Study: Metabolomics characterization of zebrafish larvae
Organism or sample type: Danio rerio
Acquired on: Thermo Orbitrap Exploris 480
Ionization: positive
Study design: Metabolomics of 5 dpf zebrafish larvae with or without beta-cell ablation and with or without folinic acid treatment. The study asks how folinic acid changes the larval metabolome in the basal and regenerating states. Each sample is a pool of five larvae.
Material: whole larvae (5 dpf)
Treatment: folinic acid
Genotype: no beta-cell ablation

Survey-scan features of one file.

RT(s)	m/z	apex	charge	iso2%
460	507.133	1.1e5	-	-
460	519.155	1.1e5	-	-
460	270.110	8.1e4	-	-
460	445.202	6.9e4	-	-
461	520.157	6.1e5	1	9
461	252.144	4.9e5	1	-
461	177.087	1.6e5	-	-
461	115.087	1.4e5	-	-
461	261.102	1.4e5	-	-
461	294.145	1.4e5	-	-
461	288.095	1.2e5	-	-
461	366.214	1.1e5	-	-
461	267.023	1.0e5	-	-
461	484.117	7.0e4	-	-
461	169.058	7.2e5	-	-
461	148.074	6.3e5	-	-
461	176.128	3.8e5	-	-
461	441.176	3.3e5	-	-
461	304.162	2.4e5	-	-
461	410.221	1.9e5	-	-
461	199.144	1.7e5	-	-
461	305.134	1.5e5	-	-
461	152.081	1.4e5	-	-
461	198.124	1.2e5	-	-
461	439.117	1.1e5	-	-
461	86.096	1.1e5	-	-
461	283.000	7.2e4	-	-
462	440.120	5.5e5	-	-
462	76.076	3.3e5	-	-
462	242.115	3.2e5	-	-
462	275.081	2.5e5	-	-
462	229.067	2.4e5	-	-
462	89.055	2.0e5	-	-
462	315.115	1.8e5	-	-
462	654.072	1.8e5	-	-
462	226.050	1.6e5	-	-
462	325.092	1.4e5	-	-
462	210.072	1.3e5	-	-
462	331.092	9.5e4	-	-
462	403.230	8.8e4	-	-
462	425.266	8.2e4	-	-
463	153.084	7.3e5	-	-
463	206.055	7.1e5	1	-
463	405.209	6.7e5	1	-
463	222.029	4.8e5	-	-
463	375.224	3.5e5	1	-
463	341.128	2.0e5	-	-
463	153.090	2.0e5	-	-
463	185.071	1.6e5	-	-
463	399.129	1.5e5	-	-
463	135.060	1.4e5	-	-
463	362.133	1.3e5	-	-
463	691.069	9.0e4	-	-
463	131.047	8.8e4	-	-
463	193.155	7.7e4	-	-
463	182.092	7.3e4	-	-
463	198.052	1.7e5	-	-
463	102.091	1.6e5	-	-
463	222.077	1.4e5	-	-
463	238.045	1.3e5	-	-
463	293.146	1.2e5	-	-
463	86.096	9.6e4	-	-
463	200.197	9.1e4	-	-
463	171.076	8.8e4	-	-
464	185.032	1.8e5	-	-
465	385.129	2.8e5	1	-
465	258.145	2.5e5	-	-
465	196.073	1.1e5	-	-
465	204.098	8.8e4	-	-
465	212.120	7.8e4	-	-
465	213.124	4.8e5	-	-
465	256.150	2.4e5	-	-
465	276.155	1.7e5	-	-
466	88.039	6.4e5	-	-
466	361.183	4.6e5	1	-
466	120.102	8.5e4	-	-
467	432.122	5.0e5	1	-
467	192.123	3.6e5	1	-
467	259.085	2.9e5	-	-
467	262.051	2.5e5	-	-
467	110.057	2.1e5	-	-
467	377.203	2.0e5	1	-
467	267.070	2.0e5	-	-
467	418.230	1.5e5	-	-
467	83.060	1.1e5	-	-
467	586.320	1.1e5	1	-
467	202.065	1.1e5	-	-
467	188.040	9.2e4	-	-
467	150.076	8.8e4	-	-
467	322.187	8.4e4	-	-
467	273.149	7.0e4	-	-
467	276.106	6.9e4	-	-
468	139.068	6.8e5	-	-
468	168.077	5.6e5	1	-
468	87.055	5.1e5	-	-
468	389.215	3.8e5	1	-
468	333.177	3.8e5	-	-
468	441.155	3.2e5	1	-
468	185.114	2.4e5	-	-
468	277.109	2.3e5	-	-
468	173.092	1.9e5	-	-
468	163.071	1.8e5	-	-
468	260.102	1.7e5	-	-
468	170.096	1.4e5	-	-
468	371.113	1.2e5	-	-
468	116.034	1.1e5	-	-
468	327.112	9.3e4	-	-
468	298.097	8.9e4	-	-
468	167.090	8.0e4	-	-
468	186.058	7.7e4	-	-
468	238.094	7.5e4	-	-
468	304.032	7.1e4	-	-
468	338.182	7.0e4	-	-
468	249.059	7.0e4	-	-
468	280.108	6.9e4	-	-
468	103.087	6.9e4	-	-
468	344.134	7.4e5	1	-
468	98.071	2.5e5	-	-
468	285.176	1.6e5	-	-
468	241.131	1.2e5	-	-
468	386.113	7.4e4	-	-
469	242.135	6.6e5	-	-
469	391.194	9.3e4	-	-
469	384.129	7.8e4	-	-
470	198.087	4.7e5	-	-
470	338.145	1.6e5	1	-
470	227.114	1.4e5	-	-
470	246.206	1.2e5	-	-
470	190.082	1.0e5	-	-
471	159.088	1.1e5	-	-
472	264.119	5.0e5	1	-
472	363.188	2.4e5	1	-
472	253.130	2.0e5	1	-
472	282.156	1.7e5	-	-
472	174.087	9.2e4	-	-
472	101.017	8.9e4	-	-
472	360.221	7.5e4	-	-
472	88.076	7.4e5	1	-
472	343.161	7.0e4	-	-
473	112.051	7.5e4	-	-
474	114.066	6.1e5	-	-
474	266.124	3.4e5	1	-
474	360.150	2.7e5	1	-
474	365.106	1.9e5	1	-
474	460.240	1.7e5	1	-
474	343.124	1.4e5	-	-
474	244.140	8.2e4	-	-
474	302.135	7.1e4	-	-
475	367.066	3.2e5	1	41
475	310.176	2.0e5	1	-
475	286.140	1.3e5	-	-
475	122.081	9.8e4	-	-
475	381.080	7.8e4	-	-
476	359.193	5.5e5	1	-
476	303.031	1.5e5	-	-
476	393.250	1.4e5	-	-
476	156.083	1.4e5	-	-
476	216.134	8.7e4	-	-
476	373.208	8.0e4	-	-
476	361.183	7.8e4	-	-
476	305.027	7.2e4	-	-
476	270.648	7.1e4	-	-
477	156.068	1.9e5	-	-
477	408.232	1.6e5	-	-
477	294.181	1.2e5	1	-
477	252.109	1.2e5	-	-
477	387.199	8.8e4	-	-
477	213.098	7.7e4	-	-
477	108.056	3.7e5	-	-
477	364.703	2.7e5	2	-
477	104.107	2.0e5	-	-
478	304.162	6.4e5	1	-
478	320.184	4.1e5	-	-
478	170.092	4.0e5	1	-
478	280.128	1.2e5	-	-
478	339.176	9.6e4	-	-
478	319.180	8.6e4	-	-
479	111.055	6.6e5	1	-
479	157.074	2.7e5	-	-
479	165.088	1.5e5	-	-
479	351.176	1.4e5	-	-
479	371.187	1.3e5	-	-
479	377.146	1.2e5	-	-
479	391.194	7.6e4	-	-
479	393.120	7.3e4	-	-
479	114.066	5.6e5	-	-
479	290.184	4.7e5	-	-
479	272.018	4.3e5	-	-
479	280.139	2.0e5	1	-
479	289.180	9.8e4	-	-
480	85.076	7.4e5	1	-
480	103.087	2.2e5	-	-
480	340.198	2.1e5	1	-
480	274.013	1.7e5	-	-
480	100.063	1.3e5	-	-
480	87.092	1.0e5	-	-
480	130.098	7.3e4	-	-
481	305.229	1.1e5	-	-
483	275.165	7.9e4	-	-
483	81.045	5.8e5	-	-
483	284.122	1.0e5	-	-
483	104.100	9.1e4	-	-
485	104.102	2.5e5	-	-
485	268.104	1.6e5	-	-
485	229.058	7.7e4	-	-
485	340.140	7.4e4	-	-
486	105.104	1.4e5	-	-
487	260.197	5.1e5	1	-
488	241.130	3.7e5	1	-
488	230.158	1.4e5	-	-
488	385.726	1.1e5	2	-
488	81.045	4.8e5	-	-
488	276.192	1.1e5	-	-
488	156.070	1.0e5	-	-
489	540.263	1.5e5	-	-
489	261.156	1.0e5	-	-
489	289.162	7.1e4	-	-
490	148.133	1.3e5	-	-
491	116.107	4.0e5	1	-
492	249.107	1.6e5	-	-
492	290.183	8.9e4	-	-
492	278.995	7.5e4	-	-
493	124.087	6.0e5	-	-
493	269.093	4.5e5	-	-
493	239.150	2.7e5	1	-
493	245.105	1.3e5	-	-
493	268.090	8.2e4	-	-
493	285.067	8.0e4	-	-
493	81.045	5.5e5	-	-
493	222.102	5.0e5	-	-
493	245.057	4.3e5	1	7
493	198.114	1.7e5	-	-
493	199.123	1.4e5	-	-
493	237.090	1.2e5	1	-
493	238.076	1.0e5	-	-
493	182.110	9.9e4	-	-
493	263.106	7.6e4	-	-
493	182.097	7.4e4	-	-
494	261.031	7.4e4	-	-
495	242.642	1.4e5	2	-
495	221.099	6.9e4	-	-
496	248.160	7.2e4	-	-
497	274.187	6.8e5	1	-
497	156.069	9.9e4	-	-
497	290.209	9.1e4	-	-
497	175.119	6.9e4	-	-
497	178.059	3.0e5	-	-
497	90.091	1.9e5	-	-
500	114.066	5.6e5	-	-
500	262.151	4.5e5	1	-
501	81.045	4.5e5	-	-
501	204.134	2.9e5	1	-
501	428.262	2.7e5	1	-
501	234.145	1.5e5	1	-
501	708.337	1.2e5	-	-
501	279.158	7.2e4	1	-
502	190.144	1.6e5	1	-
502	401.106	8.5e4	-	-
502	85.076	6.9e5	-	-
502	104.992	1.5e5	-	-
504	129.102	1.2e5	-	-
504	275.172	7.7e4	-	-
505	102.091	6.9e5	-	-
506	81.045	4.0e5	-	-
506	246.181	1.9e5	1	-
506	177.135	1.2e5	-	-
509	276.167	4.1e5	1	-
509	121.105	3.1e5	1	-
509	176.164	8.7e4	-	-
510	142.948	9.0e4	-	-
510	215.125	8.1e4	-	-
512	114.066	6.0e5	-	-
513	262.907	7.0e4	-	-
514	246.156	4.0e5	1	-
514	242.208	3.2e5	-	-
515	122.081	4.4e5	-	-
516	82.053	8.8e4	-	-
517	248.161	2.2e5	1	-
517	262.151	1.8e5	1	-
518	164.128	3.3e5	-	-
518	74.060	1.8e5	-	-
519	232.140	2.0e5	1	-
519	85.076	7.0e5	-	-
520	87.092	1.8e5	-	-
520	289.162	1.1e5	-	-
521	103.087	2.5e5	-	-
521	128.118	1.0e5	-	-
522	218.150	9.4e4	-	-
522	275.172	8.0e4	-	-
524	121.109	7.0e5	-	-
524	137.125	2.2e5	-	-
524	138.135	1.9e5	-	-
524	77.091	1.2e5	-	-
524	161.114	2.2e5	-	-
524	120.105	6.9e4	-	-
525	114.066	6.3e5	-	-
525	234.145	9.9e4	1	-
526	74.060	1.9e5	-	-
526	244.166	1.4e5	1	-
526	139.136	1.1e5	-	-
526	139.139	7.1e4	-	-
527	117.102	5.0e5	1	-
527	100.076	2.3e5	1	-
530	114.066	5.5e5	-	-
530	194.118	9.1e4	-	-
531	118.086	4.8e5	-	-
531	111.092	7.2e4	-	-
532	104.992	1.8e5	-	-
532	130.097	1.4e5	-	-
532	160.108	9.8e4	-	-
534	106.086	1.3e5	-	-
534	119.082	1.1e5	-	-
535	101.071	2.5e5	1	-
535	87.092	2.4e5	1	-
535	75.055	7.3e4	-	-
537	103.087	2.8e5	-	-
537	197.103	2.0e5	1	-
537	196.119	1.5e5	-	-
538	246.206	8.3e4	1	-
540	246.156	2.6e5	1	-
540	200.197	2.3e5	-	-
540	218.150	1.6e5	1	-
540	192.123	1.2e5	-	-
540	158.922	9.8e4	-	-
541	78.956	1.0e5	-	-
541	196.878	1.3e5	-	-
541	202.969	9.8e4	-	-
542	160.901	6.1e5	-	-
542	156.042	4.8e5	-	-
542	119.925	2.5e5	-	-
542	162.900	8.0e4	-	-
543	194.033	1.9e5	-	-
543	300.946	1.4e5	-	-
543	250.808	8.4e4	-	-
543	398.923	7.9e4	-	-
543	174.896	7.3e5	-	-
543	176.894	1.2e5	-	-
543	309.973	8.5e4	-	-
543	348.785	8.3e4	-	-
544	96.928	5.5e5	-	-
544	274.852	1.2e5	-	-
544	176.865	6.9e4	-	-
545	231.989	3.5e5	-	-
545	278.952	2.6e5	1	25
545	214.850	2.4e5	-	-
545	498.859	2.3e5	-	-
545	294.929	2.2e5	-	-
545	456.791	2.0e5	-	-
545	392.907	1.9e5	-	-
545	282.980	9.6e4	-	-
545	410.804	7.6e4	-	-
546	83.223	1.2e5	-	-
546	176.885	7.6e4	-	-
546	702.735	7.2e4	-	-
546	606.760	7.0e4	-	-
546	100.063	3.8e5	-	-
546	74.060	2.5e5	-	-
546	99.055	2.1e5	-	-
546	140.082	1.7e5	-	-
547	197.103	4.6e5	-	-
547	179.093	3.7e5	-	-
547	196.119	2.7e5	-	-
547	72.068	1.5e5	-	-
548	206.886	3.5e5	-	-
548	125.918	1.3e5	-	-
548	278.866	1.1e5	-	-
548	472.822	8.8e4	-	-
548	77.927	7.4e4	-	-
548	508.782	7.3e4	-	-
548	696.776	5.8e5	1	41
548	315.879	4.4e5	-	-
548	224.898	2.3e5	-	-
548	690.772	2.0e5	-	-
548	688.775	2.0e5	-	-
548	743.786	2.0e5	-	-
548	667.763	1.9e5	-	-
548	654.744	1.6e5	-	-
548	136.931	1.4e5	-	-
548	413.856	1.4e5	-	-
548	334.866	1.4e5	-	-
548	834.754	1.4e5	-	-
548	739.761	1.4e5	-	-
548	811.762	1.3e5	-	-
548	844.746	1.1e5	-	-
548	329.966	1.1e5	-	-
548	835.743	1.1e5	-	-
548	554.768	1.0e5	-	-
548	500.857	1.0e5	-	-
548	684.788	9.5e4	-	-
548	865.713	9.1e4	-	-
548	766.780	8.8e4	-	-
548	732.753	8.8e4	-	-
548	670.853	8.6e4	-	-
548	798.747	7.8e4	-	-
549	616.809	5.6e5	-	-
549	609.810	2.9e5	-	-
549	178.109	9.9e4	-	-
549	709.787	8.7e4	-	-
549	149.082	7.4e4	-	-
550	500.817	6.0e5	1	48
